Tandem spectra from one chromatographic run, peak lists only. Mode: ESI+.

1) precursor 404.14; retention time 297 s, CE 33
peak_mz	RA (%)
369.28	3
387.14	100

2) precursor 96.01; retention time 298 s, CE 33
peak_mz	RA (%)
94.94	30
95.80	100

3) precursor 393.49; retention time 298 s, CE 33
peak_mz	RA (%)
361.36	100
362.31	21
375.28	3

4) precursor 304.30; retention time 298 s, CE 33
peak_mz	RA (%)
122.02	6
176.96	3
187.26	2
199.10	19
227.30	4
229.19	2
243.28	2
245.21	3
247.23	3
255.58	4
256.36	45
257.38	10
267.34	9
268.26	6
269.09	3
273.11	3
285.29	46
286.27	40
287.05	100

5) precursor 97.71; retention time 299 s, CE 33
peak_mz	RA (%)
54.94	2
68.70	4
69.89	1
97.95	100

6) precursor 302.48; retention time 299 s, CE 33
peak_mz	RA (%)
102.00	5
105.95	8
258.34	5
284.44	100
285.42	16

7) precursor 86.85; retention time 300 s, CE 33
peak_mz	RA (%)
85.88	53
86.82	100

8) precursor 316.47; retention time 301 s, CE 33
peak_mz	RA (%)
105.89	100
106.85	3
256.16	7
257.34	2
263.21	2
272.45	2
280.37	20
281.43	5
297.67	6
298.30	86
299.31	22

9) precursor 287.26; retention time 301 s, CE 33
peak_mz	RA (%)
144.92	5
159.17	6
163.10	7
173.23	6
177.13	6
185.16	5
187.07	7
189.26	6
199.26	8
201.21	6
203.23	8
213.14	14
219.15	7
227.31	8
229.14	23
231.35	8
243.20	6
245.29	6
259.28	11
268.43	32
269.24	100
270.35	9

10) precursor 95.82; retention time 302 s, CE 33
peak_mz	RA (%)
94.97	41
95.86	100

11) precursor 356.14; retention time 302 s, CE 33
peak_mz	RA (%)
161.07	6
178.97	5
195.14	18
197.05	100
255.10	13
263.32	7
267.27	6
269.07	5
285.26	5
287.30	5
288.82	7
303.25	22
309.20	7
311.27	6
320.57	12
321.40	17
323.30	6
325.43	12
327.42	5
337.25	41
338.08	84
339.27	13

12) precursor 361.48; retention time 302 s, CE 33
peak_mz	RA (%)
153.10	4
172.99	3
219.12	100
220.18	13
226.87	3
233.34	2
245.31	4
275.23	4
283.37	2
289.28	6
293.26	2
298.32	10
299.39	5
302.30	4
315.21	5
325.21	8
331.41	3
340.46	3
342.76	15
343.41	66
344.35	18

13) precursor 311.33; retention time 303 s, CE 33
peak_mz	RA (%)
237.09	28
255.14	45
293.16	100
294.25	3

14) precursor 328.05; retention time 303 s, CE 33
peak_mz	RA (%)
275.24	31
293.15	100
295.09	2
309.31	6
310.35	5
311.30	3

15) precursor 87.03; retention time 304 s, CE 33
peak_mz	RA (%)
85.97	36
86.93	100

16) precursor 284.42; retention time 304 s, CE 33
peak_mz	RA (%)
84.96	37
147.10	11
149.19	9
161.16	20
175.12	10
187.10	13
215.19	11
217.08	41
223.01	12
225.19	31
227.19	16
237.11	15
239.06	15
247.28	11
249.26	18
251.21	55
252.24	20
253.14	16
265.15	76
266.15	81
267.11	100
268.25	20

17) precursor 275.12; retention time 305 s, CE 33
peak_mz	RA (%)
119.08	13
123.14	7
133.01	9
135.10	7
137.03	7
145.09	5
157.17	6
159.16	8
173.02	17
175.03	6
183.12	10
187.14	10
191.07	6
197.12	5
199.13	9
201.10	9
213.34	14
215.13	6
217.27	8
219.11	6
239.20	33
257.15	100

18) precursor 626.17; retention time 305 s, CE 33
peak_mz	RA (%)
239.10	7
253.11	4
326.79	2
340.36	2
340.99	16
428.27	10
428.96	100
464.18	4

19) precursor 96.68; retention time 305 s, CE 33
peak_mz	RA (%)
68.90	1
96.97	100

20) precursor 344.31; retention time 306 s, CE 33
peak_mz	RA (%)
283.38	17
284.36	3
309.12	9
325.39	4
327.14	100

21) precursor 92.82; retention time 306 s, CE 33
peak_mz	RA (%)
60.84	12
74.00	1
74.94	2
92.87	100

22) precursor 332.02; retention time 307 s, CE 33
peak_mz	RA (%)
149.02	18
313.28	2
314.46	13
315.08	100

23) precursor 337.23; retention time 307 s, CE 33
peak_mz	RA (%)
212.31	5
239.12	6
259.71	6
272.17	10
276.76	18
277.38	51
282.38	7
283.30	5
286.31	5
287.18	16
290.17	14
291.40	23
300.43	6
301.23	8
304.65	22
305.43	6
318.38	59
319.46	100
320.33	24
322.24	9
323.06	7
327.33	9

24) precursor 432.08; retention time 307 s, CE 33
peak_mz	RA (%)
415.18	100

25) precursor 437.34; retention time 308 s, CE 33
peak_mz	RA (%)
209.14	14
259.10	3
303.15	100
304.22	12
377.18	4
407.36	7
408.35	2
418.51	7
419.20	48
420.16	10

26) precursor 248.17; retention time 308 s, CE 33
peak_mz	RA (%)
230.98	100

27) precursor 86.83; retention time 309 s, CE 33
peak_mz	RA (%)
85.99	27
86.91	100

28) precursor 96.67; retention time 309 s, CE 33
peak_mz	RA (%)
95.89	100
97.04	31

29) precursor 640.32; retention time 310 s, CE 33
peak_mz	RA (%)
238.94	3
253.14	8
340.87	13
354.98	11
442.45	21
443.10	100
478.35	5

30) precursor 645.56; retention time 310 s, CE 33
peak_mz	RA (%)
381.35	4
483.35	100
484.41	20

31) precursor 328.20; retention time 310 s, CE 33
peak_mz	RA (%)
109.05	3
121.13	3
137.04	3
145.12	3
155.08	15
159.17	2
171.00	6
172.97	20
199.18	2
211.25	2
235.13	9
239.24	14
257.17	14
275.29	100
293.15	35
310.29	5

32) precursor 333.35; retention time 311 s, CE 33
peak_mz	RA (%)
149.18	4
195.00	100
195.98	5
209.24	7
221.24	3
224.53	2
235.16	5
251.21	3
269.27	19
275.53	2
279.33	3
287.10	7
296.46	3
297.26	19
298.35	4
301.25	4
305.35	8
306.34	2
314.29	12
315.07	82
315.97	14
316.61	2

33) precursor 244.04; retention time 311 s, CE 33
peak_mz	RA (%)
151.00	4
153.07	15
190.96	100
207.59	3
208.22	9
209.30	6
225.29	10
226.00	25
227.03	3

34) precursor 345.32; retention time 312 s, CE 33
peak_mz	RA (%)
198.10	2
247.31	23
248.26	4
284.37	3
298.21	3
299.18	3
303.14	2
308.82	3
309.43	11
313.30	4
326.19	15
327.21	100
328.31	24

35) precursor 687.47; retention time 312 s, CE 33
peak_mz	RA (%)
381.30	6
395.46	4
483.40	100
484.43	19

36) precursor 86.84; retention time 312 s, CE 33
peak_mz	RA (%)
85.84	13
86.91	100

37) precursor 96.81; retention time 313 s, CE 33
peak_mz	RA (%)
95.89	100
96.95	30

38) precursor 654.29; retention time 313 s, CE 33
peak_mz	RA (%)
253.12	11
354.92	22
456.46	22
457.08	100
492.27	4

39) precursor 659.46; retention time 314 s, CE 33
peak_mz	RA (%)
395.29	5
497.45	100
498.45	21
557.46	2

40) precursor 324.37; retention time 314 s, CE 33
peak_mz	RA (%)
100.05	29
112.96	8
207.19	4
220.32	6
221.27	9
235.16	5
239.05	5
243.23	4
244.20	7
250.24	4
258.42	4
259.36	5
261.41	6
262.36	6
280.27	9
286.25	9
287.38	24
288.42	21
304.59	6
305.35	36
306.36	100
307.38	9

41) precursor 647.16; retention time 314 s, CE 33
peak_mz	RA (%)
283.16	2
287.08	2
306.45	3
322.61	7
323.37	42
324.38	100
325.42	3
465.43	2

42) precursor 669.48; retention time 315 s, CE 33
peak_mz	RA (%)
344.47	4
345.54	37
346.32	100
347.31	5

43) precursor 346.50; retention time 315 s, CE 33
peak_mz	RA (%)
151.14	7
191.17	8
198.84	13
241.17	16
242.26	13
243.44	9
247.17	7
259.25	6
260.47	6
262.99	8
265.11	8
283.30	11
287.41	13
289.30	9
303.67	8
309.57	11
311.19	12
313.74	6
327.19	77
328.11	100
329.08	84
330.01	12

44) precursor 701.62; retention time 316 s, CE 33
peak_mz	RA (%)
395.34	10
497.48	100
498.48	20
599.41	3
683.44	5

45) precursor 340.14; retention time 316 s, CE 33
peak_mz	RA (%)
137.12	4
177.20	7
179.25	3
195.11	3
203.21	12
220.99	5
229.25	5
243.22	19
259.33	3
261.20	40
269.23	14
287.25	71
303.88	5
304.55	18
305.31	7
312.13	3
322.21	100
323.28	3

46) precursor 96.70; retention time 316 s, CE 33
peak_mz	RA (%)
95.94	100
97.03	25

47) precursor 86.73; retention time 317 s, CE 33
peak_mz	RA (%)
68.96	1
86.86	100

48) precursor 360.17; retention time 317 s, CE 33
peak_mz	RA (%)
163.07	18
342.89	100

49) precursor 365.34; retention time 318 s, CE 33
peak_mz	RA (%)
243.15	100
244.27	14
307.35	2
315.15	3
319.37	2
333.43	2
346.94	4
347.83	2

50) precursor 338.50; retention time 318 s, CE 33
peak_mz	RA (%)
123.01	3
135.12	5
142.01	3
149.15	7
163.19	7
170.15	4
177.12	4
184.31	4
191.28	4
198.21	5
205.23	3
212.22	4
219.27	3
226.23	6
240.28	6
254.30	8
268.21	7
282.42	5
303.32	69
304.35	13
321.32	100
322.49	15

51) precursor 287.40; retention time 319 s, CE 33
peak_mz	RA (%)
147.10	5
159.04	5
163.00	17
173.23	8
175.25	6
177.17	7
185.18	7
187.18	8
191.18	9
193.08	5
199.01	12
201.14	6
203.18	12
205.24	44
213.22	10
215.23	5
227.23	8
229.21	36
243.37	28
245.31	21
268.73	8
269.35	100

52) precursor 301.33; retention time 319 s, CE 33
peak_mz	RA (%)
170.88	10
172.25	3
173.00	3
193.30	3
241.32	3
245.20	100
246.23	14
255.38	30
256.48	3
271.26	3
283.12	21
284.49	3

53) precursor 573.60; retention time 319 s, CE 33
peak_mz	RA (%)
295.20	23
313.45	18
379.31	30
485.57	71
501.33	18
505.29	18
506.07	26
514.63	18
516.52	33
521.73	20
526.44	52
528.26	21
529.66	19
537.30	22
540.53	61
541.39	65
542.52	66
543.37	31
554.73	44
555.67	100
556.73	23
557.72	21

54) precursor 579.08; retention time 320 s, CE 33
peak_mz	RA (%)
301.27	100

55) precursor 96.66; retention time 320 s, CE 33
peak_mz	RA (%)
94.86	1
96.97	100

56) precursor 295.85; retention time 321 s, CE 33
peak_mz	RA (%)
137.00	4
138.99	2
165.04	2
179.26	2
185.27	2
193.06	3
223.04	3
226.82	74
232.94	20
233.98	3
237.23	3
239.29	5
249.30	12
250.71	17
251.55	4
259.34	6
263.27	16
267.23	6
277.27	100
278.28	12
279.05	3
280.85	10

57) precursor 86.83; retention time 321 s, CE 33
peak_mz	RA (%)
86.38	20
87.02	100

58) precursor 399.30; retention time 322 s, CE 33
peak_mz	RA (%)
199.10	30
299.20	100
300.25	3

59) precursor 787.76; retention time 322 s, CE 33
peak_mz	RA (%)
287.27	5
419.45	6
503.46	6
504.39	5
515.13	5
578.52	10
597.64	6
601.63	8
603.12	7
603.85	19
639.35	7
687.62	10
698.14	5
699.47	4
706.63	7
719.74	9
742.05	8
751.72	6
755.75	12
767.97	9
769.61	100
770.65	9

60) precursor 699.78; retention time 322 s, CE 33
peak_mz	RA (%)
277.19	100
278.32	7
421.35	5
429.46	7
536.65	3
537.55	19
538.58	6
607.45	12
608.56	4
681.55	3

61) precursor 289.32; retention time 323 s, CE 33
peak_mz	RA (%)
123.04	3
133.08	3
135.04	4
147.04	2
148.95	2
161.05	3
163.23	3
175.18	2
187.16	2
189.28	3
191.15	3
201.24	3
205.20	3
215.29	5
229.17	3
231.23	20
245.20	6
271.23	100

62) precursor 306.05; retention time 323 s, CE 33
peak_mz	RA (%)
149.12	3
163.12	4
177.18	3
186.99	3
201.27	3
213.24	3
215.18	7
217.16	3
229.28	8
231.25	8
233.28	3
243.21	3
245.27	5
247.10	4
259.23	9
269.38	17
271.14	91
272.24	3
273.34	20
287.37	51
288.24	35
289.23	100

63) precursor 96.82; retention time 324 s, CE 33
peak_mz	RA (%)
95.88	100
96.95	25

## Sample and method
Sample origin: Nicotiana tabacum
Strain: White Burley
Material: leaf
Method: LC-MS positive ion mode, Thermo LTQ
Title: M-CMV infected Nicotiana tabacum
